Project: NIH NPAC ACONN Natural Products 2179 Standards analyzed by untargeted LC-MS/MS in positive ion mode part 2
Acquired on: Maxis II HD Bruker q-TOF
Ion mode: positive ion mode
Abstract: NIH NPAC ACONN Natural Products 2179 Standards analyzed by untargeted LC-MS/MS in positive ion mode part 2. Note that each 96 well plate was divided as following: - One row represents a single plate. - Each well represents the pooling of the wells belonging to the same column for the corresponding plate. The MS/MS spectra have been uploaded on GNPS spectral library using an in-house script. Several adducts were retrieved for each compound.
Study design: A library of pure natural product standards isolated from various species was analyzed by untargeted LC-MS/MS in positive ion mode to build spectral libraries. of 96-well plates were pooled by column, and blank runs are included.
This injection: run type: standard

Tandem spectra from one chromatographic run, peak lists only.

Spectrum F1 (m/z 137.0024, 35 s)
m/z (Th) | Int.
--- | ---
77.0009 | 7
77.9873 | 34
86.0027 | 23
86.9654 | 7
86.9932 | 93
87.9002 | 7
87.9956 | 13
95.0090 | 100
95.9986 | 67
96.9984 | 9
104.0130 | 48
105.0143 | 6
109.9844 | 6
116.0071 | 18

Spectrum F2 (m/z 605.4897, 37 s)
m/z (Th) | Int.
--- | ---
152.9476 | 38
155.9382 | 14
170.9577 | 100
171.9617 | 14
173.9450 | 14
188.9677 | 17
247.9315 | 10
339.9413 | 12
536.4966 | 16
545.4913 | 65
545.9846 | 10
546.4918 | 15
565.9656 | 12
575.4930 | 23

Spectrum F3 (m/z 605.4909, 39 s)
m/z (Th) | Int.
--- | ---
137.9267 | 10
150.9543 | 11
152.9464 | 45
155.9361 | 8
170.9566 | 85
171.9584 | 8
173.9427 | 12
188.9664 | 25
250.9143 | 8
536.4822 | 12
544.4960 | 10
545.4881 | 100
545.9893 | 20
575.4922 | 31

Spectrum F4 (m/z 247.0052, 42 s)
m/z (Th) | Int.
--- | ---
90.9035 | 15
125.0027 | 22
125.9738 | 17
140.9983 | 12
143.0119 | 47
143.9835 | 20
153.8950 | 21
159.0056 | 100
168.9187 | 20
168.9908 | 40
171.9049 | 44
186.9274 | 71
187.0024 | 59
189.9156 | 17

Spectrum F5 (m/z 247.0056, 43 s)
m/z (Th) | Int.
--- | ---
90.9039 | 16
125.0008 | 11
125.9726 | 9
140.9947 | 16
143.0109 | 41
143.9844 | 13
153.8943 | 13
159.0079 | 100
168.9171 | 26
168.9904 | 23
171.9050 | 35
186.9285 | 40
187.0023 | 72
189.9169 | 7

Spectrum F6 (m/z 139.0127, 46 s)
m/z (Th) | Int.
--- | ---
78.9971 | 36
79.0199 | 16
88.9923 | 15
90.9847 | 8
97.0070 | 100
97.9907 | 6
100.9947 | 7
103.9513 | 4
105.9675 | 7
109.0121 | 8
115.0171 | 6
122.9674 | 10
123.9837 | 4
125.0029 | 4

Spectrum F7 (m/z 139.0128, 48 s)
m/z (Th) | Int.
--- | ---
78.9968 | 18
79.0210 | 7
86.9912 | 3
88.0009 | 3
90.9795 | 3
92.9916 | 5
94.9731 | 4
97.0074 | 100
98.9956 | 4
104.0139 | 3
106.0103 | 6
116.0245 | 3
118.0135 | 3
122.9687 | 7

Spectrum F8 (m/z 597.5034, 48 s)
m/z (Th) | Int.
--- | ---
136.9748 | 26
152.9489 | 22
154.9843 | 15
172.9955 | 13
463.4966 | 12
507.4921 | 19
519.4853 | 33
526.0650 | 12
528.4989 | 100
528.9894 | 33
536.5090 | 12
545.9470 | 12
545.9795 | 14
565.9655 | 20

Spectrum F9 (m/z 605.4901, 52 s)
m/z (Th) | Int.
--- | ---
123.9906 | 9
152.9473 | 45
155.9353 | 15
170.9562 | 100
171.9631 | 11
173.9444 | 8
188.9660 | 14
527.4739 | 8
536.4841 | 10
545.4894 | 82
545.9926 | 18
565.9664 | 14
566.9639 | 8
575.4948 | 22

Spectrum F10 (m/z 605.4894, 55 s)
m/z (Th) | Int.
--- | ---
152.9476 | 38
153.9501 | 7
155.9350 | 24
168.9609 | 9
170.9577 | 100
171.9570 | 9
188.9672 | 13
247.9357 | 7
453.9505 | 6
536.4860 | 8
545.4897 | 90
545.9903 | 19
565.9561 | 9
575.4915 | 12

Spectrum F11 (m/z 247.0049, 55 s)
m/z (Th) | Int.
--- | ---
97.0077 | 7
99.0040 | 6
125.0006 | 16
140.9933 | 12
143.0104 | 29
143.9841 | 28
153.8954 | 17
159.0083 | 100
168.9158 | 16
168.9899 | 17
171.9059 | 39
186.9281 | 62
187.0017 | 51
189.9151 | 16

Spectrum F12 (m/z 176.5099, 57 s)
m/z (Th) | Int.
--- | ---
76.9982 | 5
77.9882 | 2
86.0030 | 31
86.9938 | 10
95.0090 | 100
96.0031 | 17
104.0140 | 51
105.0158 | 5
107.0016 | 5
116.0061 | 39
118.0006 | 4
125.0112 | 15
137.0021 | 3
146.0078 | 18

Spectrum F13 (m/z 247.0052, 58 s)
m/z (Th) | Int.
--- | ---
90.9041 | 10
125.0016 | 39
125.9726 | 10
140.9963 | 29
143.0120 | 71
143.9827 | 20
153.8955 | 27
159.0074 | 100
168.9185 | 17
168.9905 | 56
171.9081 | 54
186.9267 | 57
187.0017 | 69
189.9188 | 12

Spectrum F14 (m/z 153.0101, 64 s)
m/z (Th) | Int.
--- | ---
78.9960 | 35
97.0075 | 100
101.0131 | 21
104.9593 | 8
108.9893 | 13
109.0130 | 7
110.0183 | 13
118.0157 | 27
123.0073 | 6
139.0011 | 8
140.9820 | 19
141.0169 | 34
141.9855 | 11
150.9629 | 9

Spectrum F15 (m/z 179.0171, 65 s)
m/z (Th) | Int.
--- | ---
79.0222 | 9
91.0539 | 17
101.0041 | 100
106.0075 | 9
110.0087 | 9
119.0168 | 13
131.9971 | 8
134.9558 | 10
140.0101 | 36
142.9761 | 40
143.9846 | 13
159.0073 | 83
168.9585 | 10
174.9858 | 20

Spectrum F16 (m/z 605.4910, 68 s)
m/z (Th) | Int.
--- | ---
137.9235 | 8
152.9474 | 53
155.9350 | 32
170.9574 | 100
173.9434 | 13
188.9709 | 12
247.9306 | 9
321.9243 | 9
489.4893 | 8
545.4889 | 67
545.9859 | 26
565.9662 | 14
566.4954 | 8
575.4937 | 14

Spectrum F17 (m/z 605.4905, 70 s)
m/z (Th) | Int.
--- | ---
152.9475 | 31
153.9510 | 8
155.9303 | 10
170.9582 | 100
173.9425 | 11
188.9660 | 19
247.9285 | 10
536.4855 | 5
545.4877 | 75
545.9305 | 6
545.9842 | 17
565.9606 | 11
575.4970 | 25
575.9982 | 6

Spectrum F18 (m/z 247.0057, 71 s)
m/z (Th) | Int.
--- | ---
90.9016 | 16
125.0009 | 41
125.9722 | 11
140.9958 | 19
143.0142 | 68
143.9830 | 30
153.8935 | 31
159.0059 | 100
160.0099 | 10
168.9183 | 31
168.9914 | 38
171.9055 | 42
186.9271 | 60
187.0015 | 74

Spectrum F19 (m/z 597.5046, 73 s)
m/z (Th) | Int.
--- | ---
79.0216 | 10
154.9872 | 7
170.9547 | 7
442.4921 | 10
451.4978 | 10
507.5045 | 8
519.4865 | 26
528.4980 | 100
529.0074 | 17
529.4916 | 8
537.5169 | 8
538.0240 | 10
546.0030 | 7
565.9380 | 8

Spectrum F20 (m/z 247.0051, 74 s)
m/z (Th) | Int.
--- | ---
90.9020 | 16
97.0065 | 11
125.0024 | 21
140.9940 | 26
143.0124 | 35
143.9827 | 37
153.8952 | 20
159.0075 | 100
168.9169 | 20
168.9925 | 11
171.9035 | 28
186.9274 | 55
187.0015 | 68
189.9112 | 17

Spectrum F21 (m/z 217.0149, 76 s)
m/z (Th) | Int.
--- | ---
78.9969 | 13
95.0104 | 17
96.0072 | 13
97.0044 | 32
104.0143 | 25
116.9988 | 13
139.0000 | 28
141.9852 | 24
142.0930 | 12
143.9824 | 9
148.0009 | 13
157.0141 | 100
174.9859 | 27
198.9694 | 10

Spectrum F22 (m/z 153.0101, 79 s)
m/z (Th) | Int.
--- | ---
78.9949 | 36
79.0172 | 7
97.0070 | 100
101.0153 | 22
104.9961 | 11
108.9887 | 9
109.0109 | 10
110.0192 | 26
123.0097 | 12
139.0003 | 15
140.9797 | 26
141.0160 | 18
141.9881 | 7
142.9972 | 6

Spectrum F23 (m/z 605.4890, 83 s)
m/z (Th) | Int.
--- | ---
137.9272 | 19
152.9461 | 66
155.9348 | 21
170.9571 | 100
188.9688 | 20
245.9390 | 9
453.9461 | 12
489.4821 | 12
536.4926 | 17
545.4904 | 85
545.9906 | 25
546.4897 | 17
566.4834 | 10
575.4983 | 15

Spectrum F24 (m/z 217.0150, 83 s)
m/z (Th) | Int.
--- | ---
76.9981 | 7
85.9996 | 8
87.0011 | 12
95.0082 | 9
97.0075 | 55
108.9903 | 7
118.0030 | 9
127.0052 | 8
139.0004 | 23
141.9879 | 36
147.0046 | 9
148.0013 | 11
157.0108 | 100
174.9835 | 21

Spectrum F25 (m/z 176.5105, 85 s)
m/z (Th) | Int.
--- | ---
76.9969 | 4
86.0033 | 23
86.9924 | 7
87.9986 | 3
95.0091 | 100
96.0007 | 12
104.0140 | 50
105.0128 | 4
107.0009 | 4
116.0056 | 32
117.9999 | 3
125.0115 | 11
137.0039 | 3
146.0079 | 13

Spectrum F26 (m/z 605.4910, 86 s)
m/z (Th) | Int.
--- | ---
137.9240 | 14
152.9465 | 47
155.9368 | 15
168.9627 | 13
170.9583 | 100
172.9550 | 16
173.9595 | 11
188.9684 | 13
247.9325 | 11
536.4769 | 12
545.4876 | 82
545.9960 | 14
546.4870 | 19
575.4866 | 26

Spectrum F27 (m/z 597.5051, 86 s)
m/z (Th) | Int.
--- | ---
154.9840 | 21
395.4846 | 16
433.9421 | 8
451.4927 | 13
498.4950 | 14
514.3758 | 6
519.4963 | 17
528.4977 | 100
528.7364 | 7
528.9977 | 12
537.5037 | 8
543.9690 | 8
545.4857 | 6
565.9641 | 11

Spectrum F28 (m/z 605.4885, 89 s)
m/z (Th) | Int.
--- | ---
137.9233 | 20
152.9454 | 69
153.9418 | 20
155.9328 | 30
170.9584 | 100
173.9452 | 15
188.9667 | 37
247.9334 | 21
321.9326 | 11
545.4861 | 81
545.9888 | 29
566.4873 | 17
566.9757 | 10
575.4880 | 25

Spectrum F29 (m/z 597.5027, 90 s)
m/z (Th) | Int.
--- | ---
152.9492 | 14
170.9580 | 13
433.5005 | 14
451.4926 | 27
507.4973 | 16
519.4927 | 57
519.7716 | 13
519.9985 | 17
520.3762 | 13
528.4949 | 100
528.9921 | 24
529.5054 | 36
537.5040 | 29
565.9667 | 18

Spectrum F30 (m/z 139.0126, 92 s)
m/z (Th) | Int.
--- | ---
78.9951 | 39
79.0203 | 8
88.9887 | 10
90.9790 | 5
93.9909 | 5
97.0063 | 100
104.9585 | 7
106.9524 | 5
108.9893 | 7
109.0108 | 11
115.0179 | 5
118.0167 | 29
122.9665 | 10
123.9760 | 8

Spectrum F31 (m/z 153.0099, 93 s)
m/z (Th) | Int.
--- | ---
78.9969 | 26
97.0075 | 100
101.0130 | 25
104.9939 | 20
108.9876 | 12
109.0072 | 10
110.0182 | 15
111.0218 | 11
118.0184 | 23
122.9678 | 14
123.0098 | 28
140.9803 | 28
141.0175 | 28
141.9880 | 32

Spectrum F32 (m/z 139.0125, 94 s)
m/z (Th) | Int.
--- | ---
78.9978 | 7
79.0200 | 6
88.9912 | 7
97.0078 | 100
99.0022 | 6
101.9955 | 4
102.9987 | 4
104.9583 | 9
110.0010 | 4
118.0167 | 7
122.9683 | 16
123.9847 | 7
125.9540 | 5
136.9731 | 4

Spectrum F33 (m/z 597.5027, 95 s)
m/z (Th) | Int.
--- | ---
136.9746 | 27
154.9829 | 13
310.9308 | 16
321.9294 | 17
451.4881 | 17
507.5059 | 24
519.4871 | 27
528.4951 | 100
529.0090 | 23
530.0047 | 13
537.5027 | 22
545.4879 | 30
545.9601 | 17
565.9633 | 14

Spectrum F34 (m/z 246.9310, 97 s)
m/z (Th) | Int.
--- | ---
90.9043 | 21
108.9132 | 17
125.0022 | 19
140.9966 | 26
143.0110 | 60
143.9840 | 48
153.8930 | 21
159.0078 | 100
168.9187 | 19
168.9923 | 18
171.9031 | 38
186.9260 | 47
187.0023 | 71
189.9171 | 10

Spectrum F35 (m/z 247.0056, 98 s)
m/z (Th) | Int.
--- | ---
90.9043 | 26
108.9154 | 15
125.0023 | 13
140.9960 | 14
143.0129 | 45
143.9845 | 37
153.8952 | 28
159.0058 | 100
168.9177 | 25
168.9916 | 30
171.9052 | 61
186.9279 | 76
187.0022 | 66
189.9136 | 14

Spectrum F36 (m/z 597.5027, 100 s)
m/z (Th) | Int.
--- | ---
95.0156 | 7
154.9855 | 9
170.9627 | 6
319.9414 | 5
451.4913 | 7
498.5003 | 5
507.4954 | 4
510.6928 | 6
519.5005 | 16
519.9918 | 8
528.4975 | 100
529.0052 | 22
529.4961 | 6
545.9632 | 7

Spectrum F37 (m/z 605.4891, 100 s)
m/z (Th) | Int.
--- | ---
137.9230 | 10
152.9470 | 21
155.9328 | 14
170.9577 | 100
172.9540 | 7
188.9669 | 17
247.9316 | 9
321.9232 | 7
339.9497 | 7
527.4780 | 8
544.5013 | 7
545.4889 | 67
545.9866 | 14
575.4780 | 10

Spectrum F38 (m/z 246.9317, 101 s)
m/z (Th) | Int.
--- | ---
90.9014 | 15
109.9736 | 14
125.0030 | 19
140.9969 | 20
143.0108 | 30
143.9822 | 38
153.8932 | 33
159.0077 | 100
168.9204 | 27
168.9893 | 25
171.9056 | 66
186.9291 | 55
187.0005 | 51
189.9158 | 35

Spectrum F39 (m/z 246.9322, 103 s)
m/z (Th) | Int.
--- | ---
90.9033 | 38
108.9150 | 20
125.0019 | 19
140.9953 | 24
143.0107 | 60
143.9815 | 27
153.8923 | 35
159.0063 | 96
168.9175 | 52
168.9915 | 32
171.9051 | 74
186.9280 | 100
187.0016 | 70
189.9148 | 23

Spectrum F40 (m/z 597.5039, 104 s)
m/z (Th) | Int.
--- | ---
173.0032 | 8
395.4878 | 7
451.4933 | 8
498.4932 | 10
507.4759 | 6
519.4890 | 22
519.9890 | 10
528.4969 | 100
528.9978 | 10
529.5002 | 9
537.4976 | 18
538.0107 | 9
545.9682 | 10
565.9620 | 16

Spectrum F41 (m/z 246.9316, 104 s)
m/z (Th) | Int.
--- | ---
108.9139 | 14
124.9992 | 19
140.9938 | 17
141.9868 | 11
143.0140 | 50
143.9838 | 28
153.8922 | 23
159.0078 | 100
168.9156 | 20
168.9911 | 44
171.9054 | 64
186.9288 | 76
187.0020 | 41
189.9151 | 25

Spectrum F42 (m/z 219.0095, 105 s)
m/z (Th) | Int.
--- | ---
90.0011 | 9
97.0041 | 25
99.0074 | 22
134.9569 | 6
140.9967 | 21
141.9877 | 8
143.9835 | 48
144.9561 | 5
149.0471 | 5
158.9540 | 19
159.0069 | 100
176.9836 | 6
201.0006 | 15
219.0117 | 7

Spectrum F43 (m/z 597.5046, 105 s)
m/z (Th) | Int.
--- | ---
95.0142 | 10
172.9967 | 9
247.9297 | 8
248.9191 | 7
451.4966 | 8
498.4965 | 10
507.4992 | 18
519.4865 | 24
528.4971 | 100
528.9957 | 28
537.4984 | 8
545.4937 | 7
545.9588 | 10
565.9670 | 14

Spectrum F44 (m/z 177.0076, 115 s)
m/z (Th) | Int.
--- | ---
86.0034 | 33
86.9966 | 16
87.9956 | 9
95.0088 | 100
96.0044 | 27
97.0042 | 20
104.0145 | 59
105.0102 | 9
108.9935 | 10
116.0048 | 29
117.0033 | 20
125.0114 | 11
126.0094 | 9
174.9861 | 8

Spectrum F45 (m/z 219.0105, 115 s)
m/z (Th) | Int.
--- | ---
97.0069 | 16
99.0027 | 10
134.9543 | 9
140.9971 | 10
143.9303 | 8
143.9848 | 32
144.9698 | 8
157.0172 | 7
158.9524 | 18
159.0070 | 100
168.9526 | 11
173.9775 | 9
200.9967 | 10
219.0075 | 18

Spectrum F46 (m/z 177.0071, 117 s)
m/z (Th) | Int.
--- | ---
86.0032 | 31
86.9984 | 7
87.9969 | 7
95.0087 | 100
96.0061 | 29
97.0028 | 6
104.0145 | 49
105.0112 | 14
108.9960 | 6
116.0057 | 15
117.0053 | 7
125.0104 | 11
126.0093 | 6
147.0040 | 6

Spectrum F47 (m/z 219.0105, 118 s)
m/z (Th) | Int.
--- | ---
81.0679 | 7
110.9926 | 10
122.9895 | 10
125.9714 | 7
134.9571 | 9
140.9963 | 17
143.9860 | 45
145.9663 | 12
152.9671 | 9
157.0094 | 10
158.9543 | 10
159.0072 | 100
201.0015 | 8
219.0093 | 11

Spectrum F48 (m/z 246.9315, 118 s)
m/z (Th) | Int.
--- | ---
90.9032 | 22
125.0006 | 15
140.9960 | 28
143.0123 | 80
143.9820 | 46
153.8943 | 36
159.0067 | 99
168.9162 | 30
168.9911 | 32
171.9035 | 100
186.9288 | 100
187.0024 | 60
189.9150 | 23
204.9383 | 12

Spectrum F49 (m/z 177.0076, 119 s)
m/z (Th) | Int.
--- | ---
76.9977 | 5
86.0033 | 33
86.9984 | 11
87.9965 | 7
95.0092 | 100
96.0056 | 30
97.0011 | 8
104.0143 | 48
105.0100 | 6
107.0003 | 5
116.0061 | 13
117.0040 | 11
118.0012 | 7
174.9854 | 6

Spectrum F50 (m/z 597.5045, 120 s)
m/z (Th) | Int.
--- | ---
136.9743 | 10
154.9849 | 14
247.9297 | 11
321.9282 | 7
453.9423 | 8
498.4939 | 9
507.5050 | 11
519.4951 | 18
528.4974 | 100
528.9937 | 23
529.4970 | 14
537.5035 | 10
545.9514 | 11
565.9395 | 12

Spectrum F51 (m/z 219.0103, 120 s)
m/z (Th) | Int.
--- | ---
97.0061 | 10
104.9643 | 5
125.9688 | 11
127.0044 | 7
134.9583 | 8
140.9984 | 23
143.9336 | 9
143.9838 | 18
149.1011 | 5
151.0227 | 5
152.9692 | 10
158.9499 | 7
159.0066 | 100
219.0120 | 8

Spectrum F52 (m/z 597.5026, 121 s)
m/z (Th) | Int.
--- | ---
136.9734 | 8
154.9814 | 6
170.9575 | 7
321.9257 | 12
451.4907 | 7
498.4817 | 13
507.4990 | 9
508.0027 | 10
519.4974 | 39
519.9880 | 10
522.2101 | 9
528.5007 | 100
528.9951 | 12
545.9696 | 11

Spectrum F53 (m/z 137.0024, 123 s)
m/z (Th) | Int.
--- | ---
76.9983 | 14
77.9863 | 24
86.0046 | 38
86.9921 | 65
95.0073 | 100
95.9727 | 8
95.9987 | 82
97.0035 | 10
104.0140 | 72
105.0028 | 10
106.9964 | 8
116.0050 | 8
118.9963 | 8
134.9815 | 7

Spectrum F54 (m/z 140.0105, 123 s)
m/z (Th) | Int.
--- | ---
78.9939 | 28
80.0043 | 12
80.9929 | 40
88.9931 | 31
97.0067 | 100
98.0101 | 6
98.9890 | 14
99.0053 | 60
110.0084 | 9
116.9962 | 7
122.9841 | 7
124.9620 | 7
125.0282 | 7
127.9495 | 13

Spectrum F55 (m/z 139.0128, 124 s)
m/z (Th) | Int.
--- | ---
76.9661 | 4
78.9950 | 23
86.9955 | 13
88.0003 | 5
88.9935 | 6
90.9796 | 4
90.9924 | 5
97.0085 | 100
97.9800 | 4
104.0149 | 7
105.9662 | 11
108.9914 | 9
122.9675 | 14
123.9761 | 9

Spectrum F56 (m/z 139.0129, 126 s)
m/z (Th) | Int.
--- | ---
76.9627 | 8
78.9962 | 57
79.0201 | 32
86.0026 | 8
88.9626 | 7
88.9921 | 17
92.9859 | 8
95.0086 | 6
95.9943 | 7
96.0078 | 9
97.0073 | 100
104.9582 | 17
122.9689 | 25
123.9756 | 7

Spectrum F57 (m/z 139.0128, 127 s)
m/z (Th) | Int.
--- | ---
78.9978 | 40
79.0228 | 10
87.9996 | 4
88.9885 | 5
96.0007 | 8
97.0070 | 100
99.0045 | 5
100.9999 | 6
102.0008 | 6
104.9585 | 10
108.9912 | 6
109.9584 | 4
122.9674 | 4
123.9751 | 6

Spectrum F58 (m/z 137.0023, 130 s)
m/z (Th) | Int.
--- | ---
77.9884 | 25
86.0031 | 37
86.9928 | 72
87.9995 | 8
95.0087 | 100
95.9983 | 66
97.0029 | 13
100.9370 | 3
102.9519 | 4
104.0146 | 57
107.0005 | 4
112.0361 | 4
116.0072 | 6
134.0108 | 3

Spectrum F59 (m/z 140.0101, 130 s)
m/z (Th) | Int.
--- | ---
78.9967 | 69
80.9904 | 55
81.0181 | 20
88.9899 | 47
89.0095 | 18
97.0061 | 100
99.0033 | 98
108.9875 | 14
113.0006 | 15
115.0500 | 10
124.9632 | 83
125.0025 | 10
125.9541 | 20
127.9498 | 12

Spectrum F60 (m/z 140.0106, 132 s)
m/z (Th) | Int.
--- | ---
78.9979 | 49
88.9896 | 32
90.9894 | 14
95.9972 | 29
97.0069 | 98
98.0128 | 17
99.0017 | 100
103.9784 | 10
106.9639 | 11
113.0151 | 18
119.0163 | 13
120.9941 | 16
126.9836 | 9
127.9726 | 10

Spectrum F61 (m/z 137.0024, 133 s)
m/z (Th) | Int.
--- | ---
76.9965 | 7
77.9889 | 18
80.0144 | 5
86.0038 | 29
86.9932 | 71
87.0221 | 3
87.9269 | 3
95.0090 | 100
95.9983 | 63
97.0058 | 6
104.0142 | 50
116.0067 | 18
118.9478 | 5
125.0124 | 7

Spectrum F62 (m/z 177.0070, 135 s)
m/z (Th) | Int.
--- | ---
86.0022 | 25
86.9982 | 12
95.0083 | 100
96.0056 | 27
97.0051 | 4
104.0139 | 52
105.0120 | 11
108.9948 | 5
116.0048 | 14
117.0043 | 13
118.0001 | 5
125.0104 | 7
126.0099 | 5
147.0077 | 6

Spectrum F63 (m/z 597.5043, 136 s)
m/z (Th) | Int.
--- | ---
109.1020 | 6
129.1083 | 5
342.9094 | 7
385.8689 | 8
451.4982 | 8
507.5136 | 5
519.4514 | 8
519.4910 | 23
519.9965 | 10
528.4963 | 100
528.9942 | 23
529.4781 | 6
537.5277 | 7
545.9572 | 9

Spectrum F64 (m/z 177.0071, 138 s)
m/z (Th) | Int.
--- | ---
86.0025 | 25
86.9967 | 20
95.0096 | 100
96.0059 | 32
97.0042 | 16
104.0141 | 42
105.0135 | 16
116.0060 | 24
117.0041 | 17
118.0008 | 10
125.0115 | 13
126.0088 | 5
147.0074 | 10
174.9864 | 5

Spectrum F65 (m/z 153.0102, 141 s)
m/z (Th) | Int.
--- | ---
78.9963 | 60
79.0182 | 12
90.9760 | 13
97.0079 | 100
101.0145 | 20
104.9969 | 13
110.0196 | 37
118.0159 | 32
123.0108 | 25
123.9722 | 11
139.0000 | 21
140.9775 | 35
141.0185 | 29
141.9880 | 13

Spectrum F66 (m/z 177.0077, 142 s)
m/z (Th) | Int.
--- | ---
77.9937 | 7
86.0036 | 34
86.9998 | 12
87.9928 | 14
95.0092 | 100
96.0058 | 32
97.0051 | 16
104.0142 | 58
105.0133 | 15
116.0064 | 28
117.0042 | 19
125.0120 | 10
126.0108 | 9
147.0068 | 9

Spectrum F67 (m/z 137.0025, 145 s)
m/z (Th) | Int.
--- | ---
77.9877 | 41
86.0028 | 26
86.9928 | 67
87.9962 | 7
95.0082 | 100
95.9981 | 94
97.0055 | 5
99.0069 | 5
102.9522 | 5
104.0133 | 36
105.0060 | 6
109.9883 | 7
116.0059 | 18
125.0109 | 10

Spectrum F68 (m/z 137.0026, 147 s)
m/z (Th) | Int.
--- | ---
76.9981 | 7
77.9880 | 23
86.0039 | 23
86.9929 | 71
87.9938 | 5
95.0092 | 100
95.9997 | 64
97.0052 | 4
102.0010 | 3
104.0134 | 38
107.9909 | 8
116.0063 | 19
119.0008 | 4
125.0108 | 5

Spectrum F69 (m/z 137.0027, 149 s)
m/z (Th) | Int.
--- | ---
77.9871 | 32
78.0127 | 6
86.0036 | 41
86.9927 | 100
87.0704 | 4
87.9283 | 5
95.0088 | 82
95.9995 | 40
97.0016 | 8
102.9563 | 7
104.0156 | 31
105.0055 | 5
116.0063 | 12
125.0110 | 6

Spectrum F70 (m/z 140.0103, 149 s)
m/z (Th) | Int.
--- | ---
76.9626 | 21
78.9954 | 72
80.9929 | 22
90.9651 | 15
92.9750 | 24
93.9786 | 28
96.0015 | 22
97.0069 | 100
99.0042 | 99
104.0107 | 22
109.0135 | 26
109.9755 | 18
122.9879 | 43
125.0034 | 27

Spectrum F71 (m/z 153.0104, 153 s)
m/z (Th) | Int.
--- | ---
78.9966 | 60
88.9890 | 9
90.9802 | 9
97.0072 | 100
101.0134 | 33
104.9948 | 15
109.0114 | 17
110.0193 | 29
118.0186 | 10
122.9661 | 10
123.0054 | 20
140.9812 | 36
141.0149 | 24
141.9871 | 18

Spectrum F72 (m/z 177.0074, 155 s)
m/z (Th) | Int.
--- | ---
77.9889 | 5
86.0036 | 35
86.9930 | 11
95.0089 | 100
96.0043 | 27
104.0142 | 44
105.0117 | 17
108.9962 | 9
116.0055 | 19
117.0057 | 12
118.0005 | 7
125.0111 | 8
126.0086 | 7
146.0076 | 5

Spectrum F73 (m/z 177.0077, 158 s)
m/z (Th) | Int.
--- | ---
76.9979 | 6
86.0030 | 35
86.9991 | 17
87.9971 | 9
95.0093 | 100
96.0051 | 38
97.0032 | 10
104.0143 | 45
105.0114 | 16
116.0057 | 23
117.0033 | 13
117.9994 | 7
125.0107 | 11
147.0044 | 7

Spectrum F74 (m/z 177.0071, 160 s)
m/z (Th) | Int.
--- | ---
86.0027 | 29
86.9970 | 12
87.9969 | 11
91.0546 | 7
95.0090 | 100
96.0063 | 34
97.0032 | 9
104.0142 | 52
105.0123 | 12
116.0053 | 14
117.0041 | 12
117.9998 | 7
125.0115 | 12
147.0050 | 7

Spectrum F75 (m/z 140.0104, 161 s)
m/z (Th) | Int.
--- | ---
70.0633 | 13
78.9956 | 40
80.9921 | 17
88.9711 | 10
89.0035 | 17
97.0076 | 100
99.0032 | 82
106.0124 | 16
116.9862 | 8
117.0111 | 31
118.0138 | 13
119.0142 | 17
124.9639 | 34
131.9961 | 11

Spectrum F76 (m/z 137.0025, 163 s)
m/z (Th) | Int.
--- | ---
76.9955 | 5
77.9873 | 25
85.9811 | 5
86.0034 | 22
86.9937 | 56
95.0094 | 100
95.9989 | 67
97.0023 | 8
102.9510 | 6
104.0131 | 47
109.0071 | 5
109.9851 | 6
116.0078 | 21
117.0004 | 5

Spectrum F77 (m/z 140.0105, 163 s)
m/z (Th) | Int.
--- | ---
78.9973 | 20
80.9942 | 44
92.9966 | 8
95.0052 | 11
97.0084 | 100
99.0036 | 58
101.9949 | 27
102.9701 | 11
103.9820 | 10
106.9797 | 12
110.0093 | 19
118.9898 | 13
122.9702 | 8
125.9745 | 38

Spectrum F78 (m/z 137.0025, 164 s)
m/z (Th) | Int.
--- | ---
76.9983 | 5
77.9866 | 29
86.0032 | 25
86.9933 | 65
87.9249 | 4
87.9970 | 8
95.0092 | 100
95.9994 | 46
97.0024 | 14
102.9543 | 7
104.0152 | 37
105.0023 | 5
109.9872 | 5
116.0082 | 16

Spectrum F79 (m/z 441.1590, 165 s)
m/z (Th) | Int.
--- | ---
79.0204 | 41
142.0765 | 40
157.1022 | 33
171.0789 | 19
173.0633 | 22
185.0975 | 91
198.0665 | 14
199.0771 | 15
213.0923 | 47
229.0908 | 13
231.1030 | 24
241.0853 | 21
259.0971 | 100
277.1071 | 27

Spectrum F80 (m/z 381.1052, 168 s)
m/z (Th) | Int.
--- | ---
79.0207 | 100
95.0490 | 20
116.0048 | 49
119.0845 | 27
125.0138 | 45
134.9789 | 59
152.9869 | 74
170.9997 | 40
179.0049 | 22
215.0813 | 30
232.0935 | 28
275.1018 | 22
277.0753 | 28
299.0913 | 24

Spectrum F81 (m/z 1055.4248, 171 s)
m/z (Th) | Int.
--- | ---
79.0205 | 100
147.0492 | 22
163.0726 | 24
177.0496 | 20
263.0917 | 18
277.1253 | 18
368.6823 | 18
383.1674 | 22
443.1727 | 17
443.2113 | 21
489.2183 | 22
563.1376 | 21
567.2245 | 63
568.2268 | 19

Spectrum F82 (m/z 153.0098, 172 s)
m/z (Th) | Int.
--- | ---
78.9975 | 90
92.9830 | 12
97.0064 | 100
101.0134 | 17
101.0582 | 16
104.9954 | 18
110.0188 | 11
122.9671 | 13
123.0068 | 12
126.9988 | 12
133.0271 | 13
139.0071 | 18
140.9819 | 30
141.0164 | 79

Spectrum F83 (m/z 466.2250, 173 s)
m/z (Th) | Int.
--- | ---
71.0509 | 88
95.0480 | 93
95.0872 | 83
99.0447 | 78
119.0846 | 66
145.0859 | 73
161.0138 | 64
171.1196 | 93
175.1124 | 65
203.0025 | 68
293.1882 | 67
383.1246 | 89
401.1409 | 100
419.1493 | 76

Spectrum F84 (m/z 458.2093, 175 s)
m/z (Th) | Int.
--- | ---
112.9914 | 38
143.0035 | 39
145.0175 | 37
145.0979 | 51
163.0252 | 51
177.0092 | 64
251.1798 | 42
265.1984 | 37
283.2054 | 41
293.1953 | 42
371.0981 | 74
385.1666 | 46
415.1302 | 100
419.2067 | 55

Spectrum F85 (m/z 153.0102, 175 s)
m/z (Th) | Int.
--- | ---
74.9289 | 24
78.9959 | 21
97.0058 | 100
101.0136 | 22
108.9922 | 10
109.0117 | 32
111.9916 | 9
115.0238 | 12
118.0141 | 9
123.0087 | 31
140.9802 | 19
141.0173 | 20
141.9836 | 10
150.9516 | 11

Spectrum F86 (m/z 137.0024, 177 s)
m/z (Th) | Int.
--- | ---
76.9962 | 4
77.9879 | 9
86.0035 | 17
86.9928 | 57
87.9279 | 5
88.0005 | 4
95.0092 | 100
95.9724 | 4
95.9983 | 57
102.9547 | 9
104.0135 | 35
105.0013 | 4
107.9904 | 4
116.0050 | 4

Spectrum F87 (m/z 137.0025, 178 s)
m/z (Th) | Int.
--- | ---
73.0446 | 6
76.9978 | 9
77.9872 | 36
78.0142 | 5
86.0034 | 29
86.9928 | 92
87.9272 | 5
95.0083 | 100
95.9983 | 81
97.0033 | 14
102.9524 | 7
104.0150 | 88
116.0048 | 18
118.9904 | 6

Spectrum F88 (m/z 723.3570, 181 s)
m/z (Th) | Int.
--- | ---
159.1179 | 19
183.1155 | 20
209.1304 | 24
221.1311 | 23
223.1102 | 21
225.1648 | 22
387.2122 | 19
397.2021 | 56
398.2111 | 21
415.2116 | 68
439.2156 | 71
457.2226 | 100
475.2310 | 35
503.2708 | 37

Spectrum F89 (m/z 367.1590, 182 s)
m/z (Th) | Int.
--- | ---
71.0121 | 28
117.0016 | 100
119.0750 | 38
135.0081 | 39
145.0655 | 49
159.0823 | 38
161.0607 | 24
175.1120 | 24
215.1493 | 34
229.0784 | 33
233.1587 | 29
247.0876 | 32
289.1423 | 33
367.1545 | 44

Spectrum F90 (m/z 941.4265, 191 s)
m/z (Th) | Int.
--- | ---
85.0278 | 6
95.0850 | 5
109.1015 | 6
119.0856 | 6
129.0545 | 6
141.0183 | 11
203.1794 | 10
215.1790 | 5
329.1364 | 100
330.1407 | 15
347.1472 | 33
348.1506 | 5
423.3628 | 31
441.3733 | 26

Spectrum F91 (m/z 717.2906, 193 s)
m/z (Th) | Int.
--- | ---
83.0478 | 31
84.0512 | 3
142.0778 | 4
157.1021 | 4
185.0949 | 15
213.0910 | 12
231.1045 | 4
241.0855 | 6
259.0971 | 19
269.1152 | 5
341.1390 | 100
342.1414 | 13
359.1516 | 23
360.1606 | 3
